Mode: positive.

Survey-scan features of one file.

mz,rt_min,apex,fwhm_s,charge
158.964,0.65,4.9e1,4,-
223.992,0.70,3.6e2,4,-
170.071,0.70,1.6e2,4,-
638.886,0.70,1.5e2,3,-
128.024,0.70,1.3e2,4,-
641.879,0.70,1.2e2,3,-
642.880,0.70,1.2e2,3,-
202.976,0.70,7.1e1,3,-
643.871,0.70,7.0e1,3,-
270.952,0.70,6.4e1,3,-
110.003,0.71,7.5e2,4,-
129.041,0.71,3.7e2,4,-
112.010,0.71,2.6e2,4,-
182.966,0.71,2.5e2,5,-
243.023,0.71,2.0e2,4,-
200.978,0.71,2.0e2,4,-
640.884,0.71,1.7e2,3,-
225.993,0.71,1.4e2,3,-
669.841,0.71,1.2e2,3,-
639.883,0.71,1.2e2,3,-
384.935,0.71,1.2e2,3,-
671.841,0.71,1.1e2,4,-
670.838,0.71,9.9e1,2,-
383.935,0.71,8.7e1,4,-
184.965,0.71,8.6e1,3,-
672.826,0.71,8.0e1,3,-
244.026,0.71,7.8e1,3,-
183.967,0.71,7.4e1,4,-
130.046,0.71,7.2e1,4,-
131.041,0.71,7.1e1,4,-
273.975,0.71,6.8e1,3,-
201.978,0.71,6.6e1,4,-
410.928,0.71,6.1e1,4,-
147.055,0.71,5.9e1,4,-
123.043,0.71,5.3e1,4,-
527.885,0.71,4.6e1,2,-
140.965,0.72,2.9e2,4,-
111.013,0.72,2.6e2,5,-
114.992,0.72,1.2e2,4,-
224.996,0.72,1.2e2,4,-
151.039,0.72,1.2e2,5,-
255.947,0.72,6.5e1,4,-
301.908,0.72,4.9e1,4,-
112.972,0.73,8.4e1,4,-
245.021,0.73,6.8e1,4,-
127.030,0.73,5.9e1,3,-
320.871,0.75,4.8e2,2,-
526.763,0.77,3.4e2,3,-
274.879,0.77,2.7e2,3,-
442.801,0.77,2.3e2,3,-
528.758,0.77,1.6e2,3,-
794.618,0.77,1.5e2,2,-
610.720,0.77,1.2e2,3,-
862.599,0.77,1.2e2,3,-
694.679,0.77,1.1e2,3,-
948.559,0.77,1.0e2,3,-
444.798,0.77,1.0e2,3,-
358.837,0.77,8.1e1,3,-
612.717,0.77,7.0e1,3,-
510.784,0.77,5.8e1,3,-
542.733,0.78,1.1e3,3,-
710.656,0.78,1.7e2,3,-
878.585,0.78,1.4e2,3,-
546.730,0.78,1.4e2,3,-
712.655,0.78,1.3e2,3,-
962.533,0.78,1.3e2,3,-
276.876,0.78,6.1e1,2,-
1118.489,0.78,5.9e1,3,-
290.848,0.79,2.8e3,3,-
206.883,0.79,1.7e3,2,-
292.850,0.79,9.9e2,3,-
458.772,0.79,9.2e2,4,-
544.732,0.79,6.2e2,4,-
208.889,0.79,5.3e2,3,-
460.772,0.79,4.3e2,3,-
632.654,0.79,3.2e2,2,-
716.614,0.79,2.9e2,3,-
800.572,0.79,2.1e2,3,-
374.813,0.79,1.9e2,3,-
382.770,0.79,1.6e2,2,-
796.618,0.79,1.4e2,2,-
294.853,0.79,1.3e2,3,-
291.857,0.79,1.2e2,3,-
1048.494,0.79,1.2e2,2,-
964.534,0.79,1.2e2,3,1
880.579,0.79,1.2e2,3,-
1130.447,0.79,9.1e1,3,-
954.526,0.79,9.0e1,4,-
868.564,0.79,8.3e1,2,-
958.520,0.79,7.7e1,2,-
1288.370,0.79,6.2e1,2,-
124.927,0.79,1.9e2,3,-
1052.475,0.79,1.2e2,4,-
448.758,0.79,6.7e1,4,-
212.849,0.80,3.9e2,4,-
214.852,0.81,1.3e2,2,-
185.037,0.82,4.1e2,2,-
222.034,0.82,2.9e2,2,-
105.117,0.82,1.1e2,2,-
184.076,0.83,3.0e2,2,-
305.143,0.83,1.3e2,4,-
133.064,0.83,9.0e1,3,-
147.081,0.84,3.0e2,4,-
258.115,0.84,1.8e2,3,-
134.049,0.84,7.7e1,4,-
130.049,0.85,4.0e2,2,-
104.073,0.85,2.0e2,2,-
102.058,0.85,1.1e2,3,-
131.058,0.85,5.1e1,3,-
215.021,0.86,9.3e1,4,-
219.031,0.87,1.7e2,7,-
455.119,0.90,4.5e2,3,-
138.055,0.90,4.1e2,3,-
457.122,0.90,7.7e1,3,-
381.085,0.90,2.6e2,3,-
293.066,0.91,6.5e2,2,-
116.071,0.92,3.7e2,3,-
263.021,0.92,3.3e2,6,-
517.011,0.92,8.4e1,3,-
382.086,0.94,6.3e2,4,-
543.135,0.94,6.3e2,4,1
383.085,0.94,4.9e2,4,1
723.198,0.94,3.8e2,3,-
335.069,0.94,3.4e2,2,-
1065.313,0.94,1.5e2,3,-
163.064,0.94,8.0e1,3,-
476.169,0.94,7.5e1,4,-
147.079,0.94,6.4e1,4,-
503.216,0.94,6.2e1,3,-
161.096,0.94,5.4e1,3,-
325.047,0.95,2.1e2,2,-
127.041,0.95,2.1e2,4,-
738.150,0.95,2.0e2,2,1
123.058,0.95,8.7e1,2,-
489.196,0.95,7.5e1,4,-
348.073,0.96,6.8e2,2,-
276.125,0.96,1.8e2,3,-
576.102,0.96,9.3e1,4,-
514.136,0.96,9.0e1,3,-
484.119,0.96,6.9e1,3,-
152.060,0.96,4.7e1,2,-
337.092,0.97,8.4e1,4,-
275.999,0.97,5.3e1,10,-
472.208,0.99,7.7e1,3,-
517.011,0.99,6.7e1,5,-
131.094,1.00,1.3e2,5,-
130.367,1.00,6.0e1,2,-
130.082,1.01,6.7e2,13,-
118.088,1.02,7.4e1,6,-
185.013,1.07,5.8e1,6,-
263.023,1.12,6.9e1,5,-
141.963,1.21,6.5e1,10,-
118.089,1.28,1.1e2,5,1
348.073,1.30,5.6e2,4,1
131.095,1.30,1.9e2,3,-
364.072,1.32,6.0e1,3,-
185.011,1.34,1.2e2,7,-
133.036,1.42,5.4e1,5,-
150.059,1.43,7.5e1,5,-
169.019,1.47,1.1e2,4,-
242.994,1.48,8.6e1,3,-
673.181,1.49,1.1e2,3,-
337.092,1.50,5.0e2,3,2
393.988,1.50,2.8e2,4,-
437.980,1.50,2.7e2,3,-
129.020,1.50,2.4e2,4,1
139.005,1.50,1.8e2,4,-
440.989,1.50,8.6e1,3,-
322.092,1.50,8.5e1,5,-
157.017,1.50,7.0e1,3,-
544.144,1.50,5.1e1,3,-
322.088,1.51,8.5e1,4,2
111.011,1.51,6.7e1,3,-
147.034,1.51,5.2e1,3,-
130.091,1.81,9.1e1,2,-
322.089,1.82,2.1e2,4,2
330.064,1.82,1.1e2,4,-
332.144,1.83,1.2e2,5,-
113.037,1.84,9.1e1,3,-
165.056,1.88,4.0e2,3,-
136.078,1.88,1.9e2,3,-
613.163,1.88,1.7e2,3,-
183.091,1.88,8.0e1,3,-
147.047,1.88,7.3e1,3,-
307.085,1.89,2.3e2,4,-
346.059,1.89,1.4e2,3,-
289.977,1.89,9.0e1,2,-
123.048,1.89,8.0e1,3,-
119.054,1.89,4.7e1,3,-
152.061,1.89,4.6e1,3,-
101.025,1.89,1.3e2,3,-
348.074,1.95,1.8e2,3,-
132.102,1.96,3.7e2,3,-
269.115,1.98,2.5e2,3,-
136.065,1.98,2.2e2,4,-
132.100,2.05,5.1e2,2,-
152.061,2.05,1.0e2,2,-
133.111,2.05,6.1e1,3,-
113.967,2.17,6.3e1,26,-
568.137,2.21,4.8e1,2,-
141.963,2.22,1.2e2,66,-
158.965,2.22,6.8e1,22,-
113.969,2.37,7.1e1,22,-
158.966,2.44,6.5e1,30,-
120.080,2.55,6.1e2,3,-
167.095,2.55,1.4e2,3,-
121.089,2.55,9.5e1,3,-
434.162,2.55,4.7e1,3,-
434.169,2.60,5.4e1,4,-
220.125,2.71,1.6e2,4,-
219.141,2.73,1.1e2,5,-
203.144,2.86,7.4e1,3,-
233.153,2.86,5.0e1,3,-
474.179,2.93,2.9e2,3,-
158.966,3.00,7.4e1,37,-
113.968,3.03,7.8e1,33,-
501.132,3.05,1.1e2,3,-
229.158,3.12,5.4e1,7,-
448.199,3.14,2.9e2,3,1
130.970,3.15,4.6e1,20,-
128.957,3.16,5.1e1,38,-
205.101,3.20,2.6e2,3,-
483.057,3.22,4.7e1,3,-
561.250,3.26,1.3e2,3,-
231.175,3.36,1.1e2,3,-
130.970,3.48,4.7e1,19,-
436.182,3.59,6.4e1,9,-
693.083,3.59,9.1e1,5,-
581.150,3.60,2.9e3,3,1
613.139,3.60,6.5e1,3,-
438.191,3.64,6.3e1,3,-
141.963,3.64,1.2e2,76,-
128.957,3.64,4.6e1,17,-
177.061,3.65,1.1e2,4,1
177.057,3.66,8.6e1,4,1
581.156,3.71,4.3e2,3,-
158.965,3.76,7.4e1,8,-
607.611,3.79,8.1e1,6,1
595.163,3.79,7.7e1,2,-
680.071,3.79,7.3e1,4,-
603.144,3.79,5.3e1,3,-
582.158,3.80,2.1e3,6,1
613.147,3.80,1.5e2,7,1
1161.303,3.80,1.5e2,2,1
563.142,3.80,1.1e2,6,-
1214.220,3.80,8.7e1,3,1
580.142,3.81,1.6e2,7,-
681.081,3.81,5.7e1,6,-
608.116,3.81,9.8e1,6,2
579.143,3.81,8.0e1,3,-
635.081,3.83,4.9e1,7,1
245.193,3.87,1.1e2,3,-
565.156,3.88,2.4e3,3,1
547.148,3.88,6.7e1,3,-
723.093,3.91,5.9e1,5,-
612.169,3.92,1.8e3,3,1
664.081,3.92,1.7e2,4,-
665.083,3.92,1.4e2,3,1
449.113,3.92,1.2e2,4,-
643.153,3.92,1.2e2,3,-
1275.233,3.92,6.1e1,3,-
667.095,3.92,4.6e1,4,-
610.159,3.93,1.3e2,2,-
595.171,3.99,6.6e1,3,-
337.060,4.01,4.9e1,6,-
1182.223,4.05,8.7e1,2,1
618.068,4.05,7.9e1,3,-
664.079,4.05,6.5e1,4,-
565.143,4.06,5.7e3,2,-
566.162,4.06,2.1e3,5,1
547.151,4.06,1.7e2,4,-
1130.305,4.06,5.2e1,2,-
245.190,4.07,9.2e1,4,-
956.133,4.08,9.6e1,3,-
957.140,4.08,9.3e1,3,-
340.082,4.08,3.7e2,3,1
449.110,4.12,1.2e3,3,1
773.196,4.14,6.2e2,3,1
618.073,4.15,6.5e1,2,-
547.151,4.16,9.5e1,3,-
158.965,4.24,7.5e1,28,-
236.188,4.26,2.8e2,3,1
595.166,4.28,4.2e3,3,1
648.081,4.28,1.5e2,3,-
649.092,4.28,1.1e2,3,-
433.120,4.29,1.1e2,3,-
1242.240,4.29,5.8e1,2,-
128.957,4.33,5.0e1,15,-
579.179,4.35,1.1e2,3,-
757.200,4.39,1.2e3,3,1
565.159,4.39,9.5e1,4,-
625.177,4.41,4.7e3,3,1
787.214,4.41,4.4e3,3,1
841.131,4.41,7.1e1,2,-
840.124,4.41,6.0e1,3,-
482.244,4.42,2.2e2,3,1
679.100,4.42,7.7e1,4,-
463.134,4.42,7.1e1,3,-
483.242,4.43,6.1e1,3,-
535.152,4.45,3.6e2,3,-
481.230,4.46,6.6e1,3,-
579.181,4.47,6.9e1,10,-
683.149,4.52,4.0e2,3,1
653.147,4.52,4.8e1,3,-
158.965,4.53,7.3e1,8,-
595.174,4.55,2.2e2,5,1
433.117,4.56,1.3e2,4,-
433.123,4.57,1.4e2,5,-
757.203,4.57,5.0e2,3,1
758.196,4.57,2.1e2,4,1
787.214,4.58,5.0e2,3,1
581.162,4.62,9.8e1,3,-
339.077,4.64,1.5e2,3,-
669.171,4.64,8.3e1,3,-
757.213,4.65,6.5e1,4,-
593.158,4.65,6.4e1,4,1
503.198,4.66,9.5e1,3,-
158.968,4.68,6.8e1,4,-
147.048,4.68,6.8e1,4,-
463.130,4.71,1.9e2,3,-
449.113,4.72,7.5e2,4,1
339.088,4.75,7.7e1,5,-
321.065,4.76,9.0e1,2,-
128.954,4.78,5.0e1,9,-
141.964,4.81,1.2e2,14,-
801.227,4.85,6.2e3,3,1
854.138,4.85,9.1e1,3,-
741.207,4.85,6.0e2,4,1
855.142,4.85,7.9e1,4,-
494.147,4.85,4.8e1,3,-
331.086,4.86,1.9e2,4,-
771.217,4.87,5.6e3,4,1
177.060,4.87,6.3e1,5,-
824.137,4.88,9.2e1,4,-
825.122,4.88,8.1e1,5,-
655.187,4.90,1.2e2,4,-
158.968,4.95,6.2e1,5,-
579.178,4.96,1.7e2,4,-
182.195,4.99,7.7e1,5,-
639.195,5.03,1.4e3,3,1
609.186,5.06,4.1e2,3,1
128.956,5.07,4.8e1,15,-
577.161,5.09,1.6e2,5,1
741.214,5.12,5.7e1,4,-
158.965,5.13,9.3e1,30,1
595.165,5.13,7.7e1,3,-
595.173,5.14,7.6e1,4,-
801.233,5.14,7.3e1,4,-
771.220,5.15,1.4e2,4,1
128.955,5.18,4.9e1,6,-
433.124,5.19,1.1e2,3,-
353.093,5.23,1.9e2,4,-
859.196,5.25,4.9e2,4,1
891.189,5.25,5.4e1,4,-
1038.170,5.29,1.0e2,3,1
493.129,5.29,3.6e3,6,-
494.139,5.29,1.2e3,4,1
985.266,5.29,6.6e2,3,1
588.089,5.29,8.0e1,4,-
331.083,5.29,7.4e1,4,-
592.050,5.30,6.5e1,5,-
463.127,5.32,7.2e2,4,1
214.185,5.33,2.3e2,4,-
130.971,5.34,5.0e1,25,-
659.196,5.46,5.1e1,4,-
128.956,5.48,5.5e1,29,-
831.236,5.51,1.5e2,4,1
130.969,5.51,5.1e1,8,-
493.136,5.51,1.4e2,6,-
719.221,5.52,1.5e2,3,-
689.213,5.53,4.4e2,4,1
801.222,5.56,7.2e1,4,1
111.023,5.58,5.8e1,12,-
659.201,5.63,8.9e1,5,-
719.226,5.63,5.6e1,4,-
130.971,5.66,5.2e1,36,-
801.232,5.67,1.6e2,4,-
141.963,5.68,1.4e2,53,-
689.211,5.70,5.2e2,3,1
689.215,5.71,5.0e2,4,1
158.966,6.06,9.0e1,54,-
689.214,6.12,8.8e1,5,-
113.967,6.16,8.3e1,8,-
155.002,6.20,4.6e1,12,-
128.956,6.22,6.3e1,79,-
113.968,6.33,8.8e1,183,-
158.966,6.44,9.0e1,27,-
141.963,6.88,1.4e2,76,1
155.003,6.99,4.7e1,16,-
331.089,7.05,2.5e2,7,1
527.160,7.08,1.8e2,6,1
266.066,7.12,6.8e1,3,-
385.158,7.12,5.3e1,5,-
713.386,7.12,4.9e1,3,-
275.206,7.13,4.2e2,5,1
293.217,7.13,2.8e2,5,1
710.373,7.13,2.1e2,3,1
364.140,7.13,1.8e2,7,1
351.222,7.13,1.5e2,5,-
149.137,7.13,4.8e1,6,-
